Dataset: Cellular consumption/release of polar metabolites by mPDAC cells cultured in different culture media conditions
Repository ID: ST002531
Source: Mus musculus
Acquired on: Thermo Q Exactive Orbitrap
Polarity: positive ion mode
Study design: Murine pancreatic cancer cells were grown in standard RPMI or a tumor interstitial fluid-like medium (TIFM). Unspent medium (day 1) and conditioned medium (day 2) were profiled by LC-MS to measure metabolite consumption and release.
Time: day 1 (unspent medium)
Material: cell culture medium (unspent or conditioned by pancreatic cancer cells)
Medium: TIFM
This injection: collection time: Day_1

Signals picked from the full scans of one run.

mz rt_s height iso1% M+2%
581.428 433 1.1e5 - -
426.045 433 1.0e5 - -
334.191 433 9.0e4 - -
222.098 433 7.9e4 - -
230.125 433 6.6e4 - -
203.103 433 5.5e4 - -
128.709 433 3.7e4 - -
188.129 435 7.9e4 - -
267.110 435 7.6e4 - -
280.140 435 6.8e4 - -
288.058 435 6.7e4 - -
142.117 435 6.6e4 - -
772.079 435 6.6e4 - -
159.464 435 5.3e4 - -
138.092 435 5.2e4 - -
246.135 435 4.9e4 - -
231.134 435 4.7e4 - -
212.113 435 4.7e4 - -
282.049 435 4.3e4 - -
244.083 436 2.4e5 - -
264.167 436 2.1e5 - -
174.097 436 1.1e5 - -
219.077 436 8.3e4 - -
112.048 436 7.0e4 - -
198.076 436 5.7e4 - -
214.181 436 5.6e4 - -
352.322 436 5.4e4 - -
452.395 436 5.4e4 - -
193.059 436 4.5e4 - -
131.016 436 4.2e4 - -
229.123 437 2.2e5 - -
141.066 437 1.0e5 - -
167.101 437 1.0e5 - -
166.094 437 7.3e4 - -
244.133 437 7.2e4 - -
113.048 437 6.4e4 - -
182.118 437 6.2e4 - -
147.081 437 5.8e4 - -
289.161 437 5.4e4 - -
151.058 437 5.2e4 - -
360.324 437 5.1e4 - -
256.176 437 4.8e4 - -
193.119 437 3.7e4 - -
296.157 438 5.4e5 - -
164.094 438 4.9e5 - -
116.072 438 2.1e5 - -
146.083 438 1.8e5 - -
166.054 438 1.5e5 - -
424.012 438 1.4e5 - -
267.167 438 1.4e5 - -
317.208 438 8.2e4 - -
680.480 438 8.1e4 - -
137.071 438 6.6e4 - -
553.821 438 6.3e4 - -
212.150 438 6.0e4 - -
155.082 438 5.7e4 - -
605.248 438 5.1e4 - -
144.066 438 4.8e4 - -
142.123 438 4.5e4 - -
224.270 438 3.8e4 - -
129.076 439 4.2e5 - -
269.071 439 1.3e5 - -
191.093 439 1.1e5 - -
227.139 439 5.9e4 - -
243.074 439 5.7e4 - -
177.070 439 5.4e4 - -
248.113 439 4.8e4 - -
512.417 439 4.7e4 - -
131.054 441 1.1e5 - -
104.067 441 8.4e4 - -
174.088 441 4.6e4 - -
163.076 441 4.6e4 - -
294.444 441 4.3e4 - -
500.891 441 4.0e4 - -
119.090 442 9.3e5 - -
171.077 442 4.8e5 - -
172.061 442 4.6e5 - -
178.123 442 3.3e5 12 -
129.066 442 1.8e5 - -
268.151 442 1.3e5 - -
158.082 442 9.5e4 - -
227.043 442 7.3e4 - -
145.986 442 6.8e4 - -
172.110 442 6.3e4 - -
250.140 442 6.2e4 - -
204.114 442 5.7e4 - -
247.167 442 5.4e4 - -
523.457 442 4.7e4 - -
186.149 442 4.6e4 - -
252.096 442 4.6e4 - -
468.390 442 4.4e4 - -
196.111 443 6.6e5 - -
218.093 443 3.9e5 - -
292.151 443 1.9e5 - -
167.113 443 1.2e5 - -
183.161 443 1.0e5 - -
200.129 443 7.4e4 - -
190.085 443 5.5e4 - -
294.207 443 3.9e4 - -
138.095 444 2.2e5 - -
